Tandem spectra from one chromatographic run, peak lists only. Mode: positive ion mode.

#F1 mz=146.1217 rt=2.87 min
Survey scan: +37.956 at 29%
strong (>30%): 43.019 87.046
medium (5-30%): 47.903 58.065 60.083 66.895 71.038 72.935 119.058 141.907

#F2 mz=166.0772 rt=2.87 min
strong (>30%): 124.051 149.050 166.074
medium (5-30%): 69.048 79.030 107.023
weak (<5%): 94.040 96.059 120.081

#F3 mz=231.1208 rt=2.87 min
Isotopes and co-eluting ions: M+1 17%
strong (>30%): 60.013 68.896 74.935 76.931 77.041 124.053 128.051 132.082 149.055 159.103

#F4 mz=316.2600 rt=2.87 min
strong (>30%): 85.032 159.095
medium (5-30%): 44.050 60.081 79.052 81.068 130.071 188.077 256.104 280.263

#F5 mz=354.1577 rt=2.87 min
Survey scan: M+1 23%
strong (>30%): 130.068 150.060 152.078 163.094 207.079 225.095 267.126 275.132 292.153 293.134

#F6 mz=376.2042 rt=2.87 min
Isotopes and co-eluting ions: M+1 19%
strong (>30%): 86.098
medium (5-30%): 56.049 104.059 146.069 152.071 203.152
weak (<5%): 61.017 69.068 70.068 98.061

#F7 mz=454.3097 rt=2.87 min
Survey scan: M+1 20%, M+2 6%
strong (>30%): 44.051 313.283
medium (5-30%): 62.062 282.288
weak (<5%): 81.074 95.088 155.016 216.066 393.254

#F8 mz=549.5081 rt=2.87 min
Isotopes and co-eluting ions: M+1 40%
strong (>30%): 313.281 549.506
medium (5-30%): 62.062 81.071 95.085 97.102 137.138 184.078 237.237 531.328

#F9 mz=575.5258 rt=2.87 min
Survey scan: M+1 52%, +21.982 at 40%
strong (>30%): 575.526
medium (5-30%): 83.089 184.076 549.512
weak (<5%): 81.071 95.088 107.087 123.116 237.229 247.251

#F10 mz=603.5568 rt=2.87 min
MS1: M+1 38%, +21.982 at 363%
strong (>30%): 603.556
medium (5-30%): 81.068 95.086 97.105 109.107 123.120 135.123 151.152 265.261 575.543

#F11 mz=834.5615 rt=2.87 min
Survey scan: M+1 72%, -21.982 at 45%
strong (>30%): 649.544
medium (5-30%): 184.076 603.560
weak (<5%): 524.328 538.339

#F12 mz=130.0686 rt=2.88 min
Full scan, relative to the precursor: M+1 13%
strong (>30%): 70.067 71.051 77.045 84.048 102.052 103.060 105.890 128.054
medium (5-30%): 42.949 45.027

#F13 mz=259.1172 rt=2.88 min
strong (>30%): 47.044 68.905 100.043 130.071 132.087 139.049 143.063 159.102 173.033 188.073

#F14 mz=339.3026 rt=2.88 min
strong (>30%): 53.973 67.047 69.073 77.931 81.074 83.087 95.085 97.103 107.087 109.105

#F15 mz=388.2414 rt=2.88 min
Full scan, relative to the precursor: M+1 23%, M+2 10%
strong (>30%): 210.197
medium (5-30%): 57.070 86.102 101.062 111.049 129.058 251.158 268.184 285.210 354.189

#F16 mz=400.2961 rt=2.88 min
strong (>30%): 87.055 133.066
medium (5-30%): 45.044 85.106 95.091 116.038 173.061 190.088 211.211 240.234

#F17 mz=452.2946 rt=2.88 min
strong (>30%): 311.272
medium (5-30%): 44.051 97.069 133.068 136.064 181.028 198.056 216.073 237.231
weak (<5%): 62.064

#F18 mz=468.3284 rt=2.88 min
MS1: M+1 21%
strong (>30%): 104.110 184.080
medium (5-30%): 450.315 468.329
weak (<5%): 86.099

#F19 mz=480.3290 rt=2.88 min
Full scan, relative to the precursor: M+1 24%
strong (>30%): 44.051 339.302
medium (5-30%): 62.061 184.078 308.309 468.329
weak (<5%): 104.110 155.014 216.071 265.262

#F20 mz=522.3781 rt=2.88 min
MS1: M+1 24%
strong (>30%): 104.110 184.080 522.378
medium (5-30%): 339.307 504.368
weak (<5%): 86.096

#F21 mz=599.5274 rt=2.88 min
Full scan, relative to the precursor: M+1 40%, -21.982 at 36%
strong (>30%): 104.108 184.078 522.374 599.524
medium (5-30%): 81.074 239.251 313.286 339.310 504.365
weak (<5%): 85.104

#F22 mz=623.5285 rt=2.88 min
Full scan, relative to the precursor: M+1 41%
strong (>30%): 623.531
medium (5-30%): 71.088 95.089 239.249 313.284 339.302 599.538
weak (<5%): 57.072 79.059 83.087

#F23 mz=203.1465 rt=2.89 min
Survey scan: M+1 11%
strong (>30%): 57.044 66.922 70.031 86.104 105.073 111.062 130.061 132.047 157.077 158.031

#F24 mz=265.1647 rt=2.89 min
strong (>30%): 72.082 136.066
medium (5-30%): 43.018 55.055 114.057 119.040 120.085 166.094 196.976 223.984

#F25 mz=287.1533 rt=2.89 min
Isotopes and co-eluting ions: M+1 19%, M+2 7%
strong (>30%): 86.099 136.071
medium (5-30%): 61.016 69.073 72.083 88.988 98.059 146.068 154.092 226.079

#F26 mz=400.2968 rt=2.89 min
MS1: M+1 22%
strong (>30%): 87.058 133.063
medium (5-30%): 74.026 85.102 88.040 109.104 111.123 173.065 211.215 268.239

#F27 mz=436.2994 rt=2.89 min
strong (>30%): 133.071 211.213 436.299
medium (5-30%): 44.052 87.061 116.043 155.019 206.986 240.230 265.257

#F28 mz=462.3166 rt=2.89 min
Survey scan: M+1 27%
strong (>30%): 44.055 73.052 136.067 149.004 184.074 197.819 223.063 248.887 286.728 341.038

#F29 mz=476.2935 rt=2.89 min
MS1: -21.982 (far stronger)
strong (>30%): 433.243
medium (5-30%): 55.019 71.884 104.112 120.967 136.071 146.001 313.286 415.236 476.292

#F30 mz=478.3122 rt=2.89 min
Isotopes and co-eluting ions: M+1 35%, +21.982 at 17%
strong (>30%): 337.288
medium (5-30%): 44.052 81.073 86.099 95.088 123.120 263.242 306.284 419.267 433.260

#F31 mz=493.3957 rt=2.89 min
strong (>30%): 184.076
medium (5-30%): 86.102 104.055 217.144 337.286 478.364

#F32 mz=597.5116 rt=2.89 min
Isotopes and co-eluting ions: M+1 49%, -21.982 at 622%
strong (>30%): 104.110 184.084 311.277 492.371 510.376
medium (5-30%): 81.072 95.092 137.133 189.132 237.227

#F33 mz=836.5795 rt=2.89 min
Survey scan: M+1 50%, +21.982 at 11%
strong (>30%): 651.562
medium (5-30%): 184.076 576.525 836.581
weak (<5%): 650.562

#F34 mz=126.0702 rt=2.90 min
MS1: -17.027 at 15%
strong (>30%): 44.051 66.039 81.048 82.029 95.030 108.927 109.040
medium (5-30%): 40.019 42.003 46.068

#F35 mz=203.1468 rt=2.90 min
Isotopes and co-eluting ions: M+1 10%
strong (>30%): 44.049 69.070 86.099 130.066 132.048 157.092 159.984 167.060
medium (5-30%): 70.038 103.064

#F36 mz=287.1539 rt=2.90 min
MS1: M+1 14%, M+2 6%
strong (>30%): 86.099 98.060
medium (5-30%): 61.010 69.070 73.029 81.068 104.056 124.873 146.067 247.023

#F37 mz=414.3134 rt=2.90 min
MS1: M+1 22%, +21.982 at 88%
strong (>30%): 130.056 136.064 147.081
medium (5-30%): 75.054 86.097 169.065 187.079 211.214 240.240 268.250

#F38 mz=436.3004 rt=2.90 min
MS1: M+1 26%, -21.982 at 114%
strong (>30%): 44.051 71.077 115.849 130.055 173.027 173.205 224.792 318.037 329.181 346.918

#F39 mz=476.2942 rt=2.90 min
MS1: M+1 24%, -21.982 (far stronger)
strong (>30%): 433.245
medium (5-30%): 120.971 313.283 415.244 476.297
weak (<5%): 80.948 109.076 146.004 307.778 313.970

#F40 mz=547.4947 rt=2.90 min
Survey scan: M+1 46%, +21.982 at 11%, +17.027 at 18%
strong (>30%): 135.115 547.501
medium (5-30%): 69.069 79.051 81.073 109.102 149.135 219.234 415.238 433.256

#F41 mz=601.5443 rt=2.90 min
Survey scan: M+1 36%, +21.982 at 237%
strong (>30%): 601.541
medium (5-30%): 81.072 93.072 135.116 166.066 177.169 265.263 362.090 363.098 547.487

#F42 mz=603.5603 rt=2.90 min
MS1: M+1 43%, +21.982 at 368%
strong (>30%): 603.563
medium (5-30%): 81.070 135.121 265.266 601.534
weak (<5%): 67.056 69.073 83.091 95.093 247.253

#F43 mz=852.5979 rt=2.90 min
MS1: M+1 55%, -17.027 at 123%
strong (>30%): 575.529
weak (<5%): 549.515 734.589

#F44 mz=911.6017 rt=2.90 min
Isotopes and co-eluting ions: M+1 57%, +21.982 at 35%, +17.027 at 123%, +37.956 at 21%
strong (>30%): 575.529 651.561 911.601
medium (5-30%): 283.027 339.304 341.323 649.543 726.615 727.210
weak (<5%): 144.953

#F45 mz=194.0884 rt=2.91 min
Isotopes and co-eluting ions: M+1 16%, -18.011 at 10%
strong (>30%): 91.057
medium (5-30%): 65.042 76.041

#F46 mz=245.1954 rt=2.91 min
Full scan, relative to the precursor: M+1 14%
strong (>30%): 86.099 91.056 113.039
medium (5-30%): 69.074 142.034
weak (<5%): 44.043 57.036 70.029 75.032 76.043

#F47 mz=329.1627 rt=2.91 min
strong (>30%): 120.083 136.078
medium (5-30%): 91.053 98.987 119.050 166.092 284.187

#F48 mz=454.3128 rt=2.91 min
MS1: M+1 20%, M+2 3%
strong (>30%): 44.050 313.285
medium (5-30%): 62.062 155.015 282.290
weak (<5%): 95.088

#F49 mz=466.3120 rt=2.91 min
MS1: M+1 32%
strong (>30%): 184.077 313.290
medium (5-30%): 44.050 60.084 104.108 155.019 239.242 282.288 325.281 393.251

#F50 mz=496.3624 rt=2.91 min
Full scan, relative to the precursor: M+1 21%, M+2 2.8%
strong (>30%): 104.111 184.079 496.360
medium (5-30%): 478.351
weak (<5%): 86.099

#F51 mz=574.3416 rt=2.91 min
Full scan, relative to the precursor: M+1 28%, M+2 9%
strong (>30%): 104.109 184.079 496.360
medium (5-30%): 262.059 478.348 574.336
weak (<5%): 86.097 313.288

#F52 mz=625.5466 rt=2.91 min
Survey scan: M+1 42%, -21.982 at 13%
strong (>30%): 625.542
medium (5-30%): 81.072 95.088 203.190 339.304
weak (<5%): 67.055 265.261 269.236 393.312 574.333

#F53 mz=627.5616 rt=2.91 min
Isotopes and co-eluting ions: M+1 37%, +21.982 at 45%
strong (>30%): 341.318 625.545 627.565
medium (5-30%): 203.186 339.306
weak (<5%): 57.069 71.089 81.074 95.088 267.277

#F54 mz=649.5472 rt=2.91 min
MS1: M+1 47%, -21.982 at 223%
strong (>30%): 627.554 649.539
medium (5-30%): 93.070 107.089 131.089 203.188 265.273 339.293 341.321
weak (<5%): 69.070

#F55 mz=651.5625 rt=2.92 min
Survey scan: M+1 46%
strong (>30%): 651.565
medium (5-30%): 95.088 649.547
weak (<5%): 57.071 67.053 71.084 81.073 133.105 137.135 265.268

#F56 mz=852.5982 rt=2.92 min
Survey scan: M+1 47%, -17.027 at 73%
strong (>30%): 575.532
medium (5-30%): 651.557 667.557

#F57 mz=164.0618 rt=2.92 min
strong (>30%): 96.058 119.045 121.055
medium (5-30%): 43.070 55.990 56.966 68.881 75.875 92.031 135.865

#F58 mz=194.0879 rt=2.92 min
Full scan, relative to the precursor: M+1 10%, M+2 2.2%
strong (>30%): 91.056
medium (5-30%): 76.039

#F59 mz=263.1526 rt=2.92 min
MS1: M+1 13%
strong (>30%): 56.051 61.010 86.101 91.052 104.058
medium (5-30%): 69.070 87.025 150.058 199.106 222.067

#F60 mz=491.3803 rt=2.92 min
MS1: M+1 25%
strong (>30%): 184.081
medium (5-30%): 491.376
weak (<5%): 86.105 122.166 125.003 158.064 182.939 265.953 286.911 325.352

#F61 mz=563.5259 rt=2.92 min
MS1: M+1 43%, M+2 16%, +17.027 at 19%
strong (>30%): 184.081 563.532
medium (5-30%): 69.074 81.070 83.086 95.086 111.118 135.124 239.239 251.251

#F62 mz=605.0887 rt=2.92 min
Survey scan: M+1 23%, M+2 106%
strong (>30%): 95.088 563.289 563.529
medium (5-30%): 54.954 67.059 121.103 133.093 146.190 160.815 161.184

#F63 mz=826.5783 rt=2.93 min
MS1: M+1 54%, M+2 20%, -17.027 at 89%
strong (>30%): 549.508
medium (5-30%): 184.077 734.592
weak (<5%): 311.271 493.509 548.484 627.561 641.562 739.476

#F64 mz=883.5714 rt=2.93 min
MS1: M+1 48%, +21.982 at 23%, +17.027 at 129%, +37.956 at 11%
strong (>30%): 549.512 623.536 883.568
medium (5-30%): 269.240 293.232 311.249 313.283 367.275 385.285 606.577

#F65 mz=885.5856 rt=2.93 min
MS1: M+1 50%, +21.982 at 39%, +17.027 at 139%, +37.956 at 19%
strong (>30%): 623.529 625.556 885.579
medium (5-30%): 245.230 283.027 313.298 339.306 341.326 624.551 700.573

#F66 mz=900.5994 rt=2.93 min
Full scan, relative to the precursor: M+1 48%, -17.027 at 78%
strong (>30%): 623.526
medium (5-30%): 625.542
weak (<5%): 313.283 883.577 885.583

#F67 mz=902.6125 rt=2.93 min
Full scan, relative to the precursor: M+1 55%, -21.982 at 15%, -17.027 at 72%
strong (>30%): 623.536 625.542
medium (5-30%): 624.526
weak (<5%): 885.587

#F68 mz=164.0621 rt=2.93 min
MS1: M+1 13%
strong (>30%): 92.029 119.038 121.055 164.059
medium (5-30%): 65.013 67.029 67.947 96.055 146.896 147.040

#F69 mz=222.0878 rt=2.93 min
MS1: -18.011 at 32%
strong (>30%): 56.049 61.012 104.056 110.064
medium (5-30%): 98.979 102.059 119.078 128.073 133.038 174.088

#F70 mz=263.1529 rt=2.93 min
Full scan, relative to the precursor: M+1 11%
strong (>30%): 56.050 86.099 104.056
medium (5-30%): 61.013 150.060 172.124 232.088
weak (<5%): 68.047 69.077 70.068

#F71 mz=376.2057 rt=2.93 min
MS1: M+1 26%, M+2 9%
strong (>30%): 86.098 104.053
medium (5-30%): 56.050 61.012 70.065 114.057 116.881 146.067 203.154 263.148

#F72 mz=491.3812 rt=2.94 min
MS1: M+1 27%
strong (>30%): 184.079
medium (5-30%): 56.051 104.053 430.187
weak (<5%): 60.083 71.996 86.100 121.070 142.068 155.085

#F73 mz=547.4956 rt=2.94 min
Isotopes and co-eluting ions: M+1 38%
strong (>30%): 547.491
medium (5-30%): 69.073 81.070 83.088 95.088 109.105 121.106 123.123 135.121 265.259

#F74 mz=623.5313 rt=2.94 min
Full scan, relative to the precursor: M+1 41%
strong (>30%): 623.533
medium (5-30%): 81.072 313.285 547.487
weak (<5%): 71.089 91.060 95.088 105.075 109.102 239.246

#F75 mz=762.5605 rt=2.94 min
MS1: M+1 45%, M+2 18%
strong (>30%): 575.519 577.543 760.610
medium (5-30%): 184.079 185.089 576.544
weak (<5%): 311.269 387.003 420.083 524.312

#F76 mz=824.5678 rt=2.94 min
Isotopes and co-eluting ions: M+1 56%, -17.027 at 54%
strong (>30%): 547.487 577.540
medium (5-30%): 223.987 549.499 564.517 625.535 639.556 651.557 762.638 824.562

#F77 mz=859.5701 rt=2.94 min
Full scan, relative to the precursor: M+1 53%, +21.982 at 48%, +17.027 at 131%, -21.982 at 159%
strong (>30%): 547.494 599.537
medium (5-30%): 119.070 139.972 287.249 313.283 409.798 572.552 625.549 841.546

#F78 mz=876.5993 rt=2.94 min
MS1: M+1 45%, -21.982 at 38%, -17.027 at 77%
strong (>30%): 599.530
weak (<5%): 313.300 361.282 435.213 554.067 555.090 555.305 598.518 859.600

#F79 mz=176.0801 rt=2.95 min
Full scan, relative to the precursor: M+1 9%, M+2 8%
strong (>30%): 56.052 58.996 61.009 70.069 74.934 76.090 76.939 77.891 86.005 91.054

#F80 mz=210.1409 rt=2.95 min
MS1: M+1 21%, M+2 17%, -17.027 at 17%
strong (>30%): 70.065 74.931 88.074 106.089 115.962
medium (5-30%): 41.041 44.050 59.052 116.076 123.016

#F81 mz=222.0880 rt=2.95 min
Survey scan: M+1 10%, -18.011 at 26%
strong (>30%): 56.051 61.011 104.056 110.061
medium (5-30%): 74.025 84.048 102.057 128.072 133.035 174.082

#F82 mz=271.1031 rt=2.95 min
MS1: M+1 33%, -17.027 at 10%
strong (>30%): 85.029 104.055 122.029 128.070 139.055
medium (5-30%): 56.054 61.010 67.044 74.027 84.052

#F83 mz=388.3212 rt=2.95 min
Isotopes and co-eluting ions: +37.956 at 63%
strong (>30%): 71.087 85.031 101.066 111.050 129.056 311.239 388.322
medium (5-30%): 90.883 113.004 113.131

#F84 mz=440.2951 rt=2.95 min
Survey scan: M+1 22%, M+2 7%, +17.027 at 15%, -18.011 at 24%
strong (>30%): 44.050 104.109 184.077 299.269 388.320
medium (5-30%): 72.010 82.013 85.031 101.062 111.045

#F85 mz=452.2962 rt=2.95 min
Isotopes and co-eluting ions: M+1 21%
strong (>30%): 44.050 311.274
medium (5-30%): 62.063 155.019 280.272
weak (<5%): 81.070 97.104 135.118 216.076 237.226

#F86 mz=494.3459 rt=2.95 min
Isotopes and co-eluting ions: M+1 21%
strong (>30%): 104.109 184.079 494.339
medium (5-30%): 44.050 86.099 311.276 353.316 476.330
weak (<5%): 125.000

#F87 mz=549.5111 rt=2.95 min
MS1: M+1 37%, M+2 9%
strong (>30%): 549.505
medium (5-30%): 81.072 83.088 95.090 104.109 109.105 184.083 237.226 239.239 494.352

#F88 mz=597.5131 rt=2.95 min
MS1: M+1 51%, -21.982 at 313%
strong (>30%): 549.511 597.515
medium (5-30%): 52.984 57.070 95.088 121.107 237.235 311.274 313.298 339.296

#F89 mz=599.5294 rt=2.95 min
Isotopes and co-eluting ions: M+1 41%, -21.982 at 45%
strong (>30%): 313.285 599.536
medium (5-30%): 71.083 79.056 95.089 133.103 187.152 203.191 237.235 597.518

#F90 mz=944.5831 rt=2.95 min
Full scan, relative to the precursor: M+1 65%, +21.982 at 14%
strong (>30%): 313.285 339.301 385.285 599.523 944.579
medium (5-30%): 462.316 508.313 606.272 667.528 785.535

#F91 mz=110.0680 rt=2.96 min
strong (>30%): 54.042 82.072
medium (5-30%): 41.041 44.906 46.953 48.905 51.001 52.028 56.081 60.084

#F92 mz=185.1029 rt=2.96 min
strong (>30%): 82.072 110.067
medium (5-30%): 58.072

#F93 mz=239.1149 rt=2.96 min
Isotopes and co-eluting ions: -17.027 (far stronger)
strong (>30%): 86.096 110.072
medium (5-30%): 58.075 74.933 82.074 97.073 98.983 104.052 119.047 188.889

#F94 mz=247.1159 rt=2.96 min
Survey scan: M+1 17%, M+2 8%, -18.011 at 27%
strong (>30%): 118.068 132.085 136.065 144.087 146.062 159.101 188.076
medium (5-30%): 130.069 142.076 170.065

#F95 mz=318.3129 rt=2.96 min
strong (>30%): 52.015 58.065 83.088 86.921 99.057 106.089 136.067 137.138 141.136 282.285

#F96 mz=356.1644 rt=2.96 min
strong (>30%): 110.016 130.075 131.071 147.166 147.849 153.079 226.091 277.133 281.134 283.148

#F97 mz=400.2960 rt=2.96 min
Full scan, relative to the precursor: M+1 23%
strong (>30%): 133.064 173.059 368.833
medium (5-30%): 87.064 116.036 121.069 127.056 141.138 149.915 196.991

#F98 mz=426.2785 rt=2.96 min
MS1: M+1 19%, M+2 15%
strong (>30%): 44.051 95.086 211.214 285.249 324.171
medium (5-30%): 57.071 97.021 99.080 109.103 216.060

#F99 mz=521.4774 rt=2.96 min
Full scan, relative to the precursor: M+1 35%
strong (>30%): 341.320
medium (5-30%): 62.059 67.056 71.085 95.086 184.075
weak (<5%): 83.087 97.106 104.109 109.103

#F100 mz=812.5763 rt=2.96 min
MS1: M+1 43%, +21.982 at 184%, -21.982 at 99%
strong (>30%): 627.564
medium (5-30%): 46.045 136.886 184.077 201.175 208.010 209.209 521.461 626.530 812.572

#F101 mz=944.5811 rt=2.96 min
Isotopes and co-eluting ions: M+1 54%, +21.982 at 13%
strong (>30%): 339.309 385.290 462.319 508.294 560.314 606.265 627.554 785.531 803.555 812.652

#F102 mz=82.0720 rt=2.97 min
strong (>30%): 41.022 43.031 44.074 46.047 48.977 51.015 54.041 55.052 59.996 65.000

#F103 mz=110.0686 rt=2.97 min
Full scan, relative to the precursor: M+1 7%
strong (>30%): 54.043 82.072
medium (5-30%): 52.029 58.070

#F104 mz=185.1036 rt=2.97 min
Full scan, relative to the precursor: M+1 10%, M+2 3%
strong (>30%): 82.072 110.069
weak (<5%): 58.070

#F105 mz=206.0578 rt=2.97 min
strong (>30%): 110.067
medium (5-30%): 58.071 82.072
weak (<5%): 100.084

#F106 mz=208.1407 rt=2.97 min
strong (>30%): 103.055 107.052 193.156
medium (5-30%): 43.018 58.068 60.083 79.056 131.055 178.131 192.144

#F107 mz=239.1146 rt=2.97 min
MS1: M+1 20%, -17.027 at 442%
strong (>30%): 86.096
medium (5-30%): 44.050 193.150 208.180
weak (<5%): 43.057 77.040 88.049 98.983 103.058 107.054

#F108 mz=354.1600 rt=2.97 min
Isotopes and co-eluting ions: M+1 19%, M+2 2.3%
strong (>30%): 130.066 150.060 152.076 163.090 225.093 275.130 281.132
medium (5-30%): 207.082 292.153 293.136

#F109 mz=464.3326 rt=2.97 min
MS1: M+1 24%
strong (>30%): 130.072 150.062 152.079 163.094 181.107 225.095 267.125 275.134 281.137 293.148

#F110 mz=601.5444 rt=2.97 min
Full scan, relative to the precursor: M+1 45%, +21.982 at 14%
strong (>30%): 601.545
medium (5-30%): 81.073 83.089 95.086 109.104 135.120 239.259 263.249 265.259 339.299

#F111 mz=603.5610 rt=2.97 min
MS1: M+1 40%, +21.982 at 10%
strong (>30%): 67.055 265.261 601.548
medium (5-30%): 81.069 83.090 95.090 97.103 111.084 123.125 247.251

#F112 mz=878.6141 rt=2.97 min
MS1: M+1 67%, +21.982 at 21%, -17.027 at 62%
strong (>30%): 601.548 603.563
medium (5-30%): 265.252 557.072 599.654 693.602
weak (<5%): 43.948 46.910 63.033 80.990

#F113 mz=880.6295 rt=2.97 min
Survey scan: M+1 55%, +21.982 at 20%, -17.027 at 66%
strong (>30%): 603.566
medium (5-30%): 255.969 290.184 339.309 405.256 446.488 465.101 466.924 575.539 601.552

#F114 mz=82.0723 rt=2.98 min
strong (>30%): 40.020 41.027 42.036 52.014 54.045 69.969 76.030
medium (5-30%): 53.040 55.056 56.924

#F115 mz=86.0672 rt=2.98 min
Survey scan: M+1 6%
strong (>30%): 42.035 43.029 44.023 44.983 46.059 49.951 51.024 51.986 54.042 58.077

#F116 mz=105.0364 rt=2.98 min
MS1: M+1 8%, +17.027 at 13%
strong (>30%): 77.041
medium (5-30%): 40.942 45.943 48.021 50.017 51.024 53.038 54.082 63.002 105.038

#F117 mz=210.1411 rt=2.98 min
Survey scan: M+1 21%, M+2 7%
strong (>30%): 59.049 70.071 74.934 88.081 106.092 115.964
medium (5-30%): 41.039 57.035 118.091 123.009

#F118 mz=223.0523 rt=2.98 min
strong (>30%): 55.050 61.011 65.989 67.983 74.934 88.074 98.966 112.050 120.081 149.024

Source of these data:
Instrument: ABI Sciex 6600 TripleTOF
Run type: pooled QC
This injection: treatment: quality control; chromatography: Reversed phase; ACQUITY UPLC BEH Amide (100 x 2.1mm,1.7um); sample source: MCF-7 cell
Title: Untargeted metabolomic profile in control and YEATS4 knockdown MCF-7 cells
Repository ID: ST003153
